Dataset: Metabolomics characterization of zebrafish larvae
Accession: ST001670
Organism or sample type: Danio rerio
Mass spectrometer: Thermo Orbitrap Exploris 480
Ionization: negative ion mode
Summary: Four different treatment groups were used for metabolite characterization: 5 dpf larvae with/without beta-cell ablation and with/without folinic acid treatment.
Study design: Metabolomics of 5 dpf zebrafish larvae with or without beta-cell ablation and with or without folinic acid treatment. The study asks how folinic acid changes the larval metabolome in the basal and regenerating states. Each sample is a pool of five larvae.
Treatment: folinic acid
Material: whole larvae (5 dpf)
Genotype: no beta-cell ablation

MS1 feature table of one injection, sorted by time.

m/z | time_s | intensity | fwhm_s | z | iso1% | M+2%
178.973 | 503 | 1.4e5 | 59 | - | - | -
195.906 | 503 | 7.5e4 | 45 | - | - | -
272.883 | 503 | 7.3e4 | 9 | - | - | -
270.003 | 503 | 6.9e4 | 68 | - | - | -
75.009 | 504 | 1.1e5 | 27 | - | - | -
83.025 | 505 | 1.9e5 | 13 | - | - | -
106.041 | 505 | 1.2e5 | 10 | - | - | -
112.986 | 506 | 2.1e5 | 14 | - | - | -
88.004 | 506 | 1.7e5 | 12 | - | - | -
236.065 | 506 | 6.6e4 | 44 | - | - | -
120.032 | 506 | 2.0e5 | 8 | - | - | -
244.167 | 506 | 5.8e4 | 7 | - | - | -
124.002 | 508 | 3.6e5 | 16 | - | - | -
103.015 | 509 | 1.2e5 | 13 | - | - | -
121.030 | 510 | 2.6e5 | 15 | - | - | -
112.986 | 510 | 2.4e5 | 6 | - | - | -
274.152 | 510 | 8.0e4 | 7 | - | - | -
78.959 | 511 | 1.4e5 | 21 | - | - | -
88.004 | 514 | 1.3e5 | 3 | - | - | -
119.035 | 515 | 2.6e5 | 7 | - | - | -
679.788 | 516 | 6.3e4 | 7 | - | - | -
246.146 | 517 | 1.1e5 | 7 | - | - | -
680.290 | 517 | 9.8e4 | 8 | 1 | 11 | -
119.035 | 518 | 2.5e5 | 6 | - | - | -
763.825 | 520 | 8.9e4 | 7 | 1 | 16 | -
764.326 | 520 | 1.4e5 | 7 | - | - | -
112.986 | 521 | 2.1e5 | 25 | - | - | -
120.032 | 521 | 1.7e5 | 14 | - | - | -
99.006 | 521 | 6.8e4 | 45 | - | - | -
202.091 | 521 | 5.6e4 | 12 | - | - | -
121.030 | 522 | 2.5e5 | 15 | - | - | -
103.015 | 522 | 1.5e5 | 8 | - | - | -
89.024 | 522 | 1.3e5 | 10 | - | - | -
109.986 | 525 | 6.6e4 | 27 | - | - | -
119.035 | 525 | 2.6e5 | 15 | - | - | -
127.001 | 526 | 3.9e5 | 51 | - | - | -
124.002 | 526 | 3.4e5 | 11 | - | - | -
75.009 | 527 | 1.2e5 | 22 | - | - | -
83.025 | 528 | 2.1e5 | 10 | - | - | -
98.025 | 528 | 1.0e5 | 31 | - | - | -
223.020 | 528 | 5.8e4 | 43 | - | - | -
89.024 | 530 | 1.1e5 | 3 | - | - | -
166.984 | 531 | 8.3e4 | 77 | - | - | -
154.947 | 531 | 6.4e4 | 40 | - | - | -
124.002 | 534 | 2.9e5 | 8 | - | - | -
116.929 | 534 | 1.6e5 | 6 | - | - | -
232.979 | 534 | 7.9e4 | 47 | - | - | -
162.893 | 534 | 6.1e4 | 52 | - | - | -
83.025 | 535 | 2.7e5 | 6 | - | - | -
98.025 | 535 | 1.5e5 | 7 | - | - | -
101.024 | 535 | 1.4e5 | 12 | 1 | 7 | -
84.009 | 535 | 5.5e4 | 4 | - | - | -
121.030 | 536 | 3.1e5 | 7 | - | - | -
103.015 | 536 | 2.0e5 | 23 | - | - | -
202.066 | 536 | 5.4e4 | 15 | - | - | -
240.871 | 536 | 5.4e4 | 42 | - | - | -
236.953 | 537 | 6.5e4 | 15 | - | - | -
172.958 | 538 | 4.0e5 | 57 | - | - | -
98.025 | 538 | 1.0e5 | 3 | - | - | -
196.994 | 538 | 9.3e4 | 43 | - | - | -
232.925 | 539 | 6.9e4 | 45 | - | - | -
216.135 | 540 | 6.3e4 | 7 | - | - | -
134.047 | 542 | 1.0e5 | 5 | - | - | -
128.960 | 542 | 4.7e5 | 3 | - | - | -
143.970 | 542 | 2.7e5 | 3 | - | - | -
194.947 | 543 | 2.6e5 | 10 | - | - | -
187.002 | 543 | 9.8e4 | 6 | - | - | -
294.903 | 543 | 9.3e4 | 4 | - | - | -
292.924 | 543 | 9.2e4 | 8 | - | - | -
252.039 | 543 | 8.3e4 | 18 | - | - | -
112.015 | 544 | 6.2e4 | 57 | - | - | -
224.978 | 544 | 5.3e4 | 6 | - | - | -
142.020 | 544 | 6.3e4 | 56 | - | - | -
494.871 | 545 | 5.6e4 | 9 | - | - | -
83.025 | 546 | 4.7e5 | 4 | - | - | -
75.009 | 546 | 2.9e5 | 3 | - | - | -
98.025 | 546 | 2.8e5 | 5 | - | - | -
109.041 | 546 | 1.2e5 | 10 | - | - | -
92.025 | 546 | 1.0e5 | 5 | - | - | -
111.020 | 546 | 7.4e4 | 93 | - | - | -
321.914 | 547 | 5.5e5 | 7 | - | - | -
119.035 | 547 | 4.5e5 | 21 | - | - | -
157.002 | 547 | 3.6e5 | 11 | - | - | -
588.834 | 547 | 2.0e5 | 14 | - | - | -
428.856 | 547 | 2.0e5 | 4 | - | - | -
492.873 | 547 | 1.7e5 | 18 | - | - | -
814.797 | 547 | 1.2e5 | 4 | - | - | -
770.773 | 547 | 1.2e5 | 13 | - | - | -
454.899 | 547 | 9.0e4 | 5 | - | - | -
396.894 | 547 | 9.0e4 | 5 | - | - | -
201.026 | 547 | 8.9e4 | 4 | - | - | -
118.016 | 547 | 8.6e4 | 7 | - | - | -
391.896 | 547 | 8.1e4 | 6 | - | - | -
146.025 | 547 | 7.5e4 | 10 | - | - | -
536.859 | 547 | 6.9e4 | 7 | - | - | -
772.770 | 547 | 6.6e4 | 5 | - | - | -
299.003 | 547 | 6.5e4 | 5 | - | - | -
226.177 | 547 | 5.8e4 | 4 | - | - | -
617.843 | 547 | 5.6e4 | 3 | - | - | -
242.950 | 547 | 3.0e5 | 14 | - | - | -
145.969 | 547 | 9.9e4 | 5 | - | - | -
127.958 | 547 | 9.0e4 | 8 | - | - | -
156.984 | 548 | 5.5e5 | 5 | 1 | 17 | -
434.948 | 548 | 5.2e5 | 7 | 1 | 19 | -
629.860 | 548 | 5.2e5 | 5 | - | - | -
454.918 | 548 | 5.2e5 | 5 | 1 | 26 | -
552.896 | 548 | 4.7e5 | 5 | - | - | -
506.888 | 548 | 4.5e5 | 7 | 1 | 17 | -
520.868 | 548 | 4.4e5 | 12 | 1 | 21 | 43
356.940 | 548 | 4.2e5 | 6 | - | - | -
618.844 | 548 | 4.1e5 | 5 | 1 | 20 | 40
686.811 | 548 | 3.9e5 | 12 | 1 | 20 | 57
419.891 | 548 | 3.8e5 | 5 | - | - | -
532.925 | 548 | 3.5e5 | 5 | - | - | -
828.814 | 548 | 3.3e5 | 7 | - | - | -
727.838 | 548 | 2.9e5 | 9 | - | - | -
394.895 | 548 | 2.8e5 | 19 | - | - | -
784.787 | 548 | 2.7e5 | 5 | 1 | 21 | 51
830.812 | 548 | 2.6e5 | 4 | - | - | -
424.889 | 548 | 2.6e5 | 11 | - | - | -
631.859 | 548 | 2.5e5 | 9 | - | - | -
517.868 | 548 | 2.5e5 | 9 | - | - | -
121.030 | 548 | 2.5e5 | 17 | - | - | -
226.936 | 548 | 2.2e5 | 14 | - | - | -
630.902 | 548 | 2.1e5 | 6 | - | - | -
882.765 | 548 | 1.9e5 | 6 | - | - | -
330.880 | 548 | 1.9e5 | 20 | - | - | -
326.912 | 548 | 1.9e5 | 13 | - | - | -
672.795 | 548 | 1.9e5 | 7 | - | - | -
825.815 | 548 | 1.8e5 | 11 | - | - | -
538.880 | 548 | 1.8e5 | 5 | - | - | -
615.845 | 548 | 1.7e5 | 5 | - | - | -
421.889 | 548 | 1.6e5 | 5 | - | - | -
729.836 | 548 | 1.6e5 | 9 | - | - | -
604.865 | 548 | 1.4e5 | 13 | - | - | -
716.821 | 548 | 1.4e5 | 11 | - | - | -
713.821 | 548 | 1.4e5 | 3 | - | - | -
241.948 | 548 | 1.4e5 | 6 | - | - | -
868.749 | 548 | 1.3e5 | 3 | - | - | -
71.876 | 548 | 1.2e5 | 7 | - | - | -
126.955 | 548 | 1.2e5 | 11 | - | - | -
636.858 | 548 | 1.2e5 | 9 | - | - | -
827.812 | 548 | 1.2e5 | 11 | - | - | -
606.862 | 548 | 1.1e5 | 6 | - | - | -
519.867 | 548 | 1.1e5 | 7 | - | - | -
717.821 | 548 | 1.1e5 | 7 | - | - | -
325.908 | 548 | 1.1e5 | 11 | - | - | -
734.835 | 548 | 1.1e5 | 7 | - | - | -
239.951 | 548 | 1.1e5 | 13 | - | - | -
674.794 | 548 | 1.0e5 | 6 | - | - | -
718.820 | 548 | 1.0e5 | 7 | - | - | -
526.833 | 548 | 9.3e4 | 4 | - | - | -
223.937 | 548 | 9.2e4 | 12 | - | - | -
97.978 | 548 | 8.9e4 | 5 | - | - | -
624.812 | 548 | 8.7e4 | 4 | - | - | -
396.971 | 548 | 7.2e4 | 5 | - | - | -
816.797 | 548 | 7.1e4 | 11 | - | - | -
99.009 | 548 | 7.1e4 | 5 | - | - | -
728.878 | 548 | 7.0e4 | 5 | - | - | -
233.155 | 548 | 6.9e4 | 22 | - | - | -
405.875 | 548 | 6.8e4 | 5 | - | - | -
141.979 | 548 | 6.1e4 | 7 | - | - | -
489.873 | 548 | 6.0e4 | 6 | - | - | -
748.850 | 549 | 1.8e5 | 5 | - | - | -
506.852 | 549 | 8.6e4 | 9 | - | - | -
129.955 | 549 | 2.7e5 | 15 | - | - | -
339.924 | 549 | 2.5e5 | 10 | - | - | -
146.035 | 549 | 6.0e4 | 9 | - | - | -
143.978 | 550 | 5.3e5 | 14 | - | - | -
159.992 | 550 | 4.2e5 | 7 | - | - | -
122.960 | 550 | 3.8e5 | 7 | - | - | -
650.875 | 550 | 3.8e5 | 8 | - | - | -
508.886 | 550 | 1.9e5 | 12 | - | - | -
257.970 | 550 | 1.4e5 | 7 | - | - | -
318.914 | 550 | 1.3e5 | 11 | - | - | -
130.958 | 550 | 1.2e5 | 9 | - | - | -
241.956 | 550 | 1.2e5 | 7 | - | - | -
258.964 | 550 | 1.1e5 | 5 | - | - | -
97.978 | 550 | 1.0e5 | 2 | - | - | -
884.762 | 550 | 8.9e4 | 11 | - | - | -
135.042 | 550 | 8.6e4 | 13 | - | - | -
142.983 | 550 | 8.4e4 | 7 | - | - | -
341.932 | 550 | 8.4e4 | 14 | - | - | -
423.887 | 550 | 7.8e4 | 10 | - | - | -
630.866 | 550 | 7.5e4 | 5 | - | - | -
135.045 | 550 | 6.5e4 | 11 | - | - | -
88.237 | 550 | 6.4e4 | 9 | - | - | -
438.886 | 550 | 6.1e4 | 13 | - | - | -
494.949 | 550 | 6.1e4 | 11 | - | - | -
335.942 | 550 | 5.8e4 | 9 | - | - | -
310.898 | 551 | 1.6e5 | 6 | - | - | -
408.875 | 551 | 1.3e5 | 9 | - | - | -
434.948 | 553 | 5.2e5 | 6 | - | - | -
355.946 | 553 | 4.4e5 | 5 | - | - | -
506.888 | 553 | 3.7e5 | 9 | - | - | -
410.910 | 553 | 2.3e5 | 6 | - | - | -
436.946 | 553 | 1.5e5 | 14 | - | - | -
144.979 | 553 | 1.4e5 | 4 | - | - | -
440.903 | 553 | 1.4e5 | 13 | - | - | -
323.912 | 553 | 1.1e5 | 12 | - | - | -
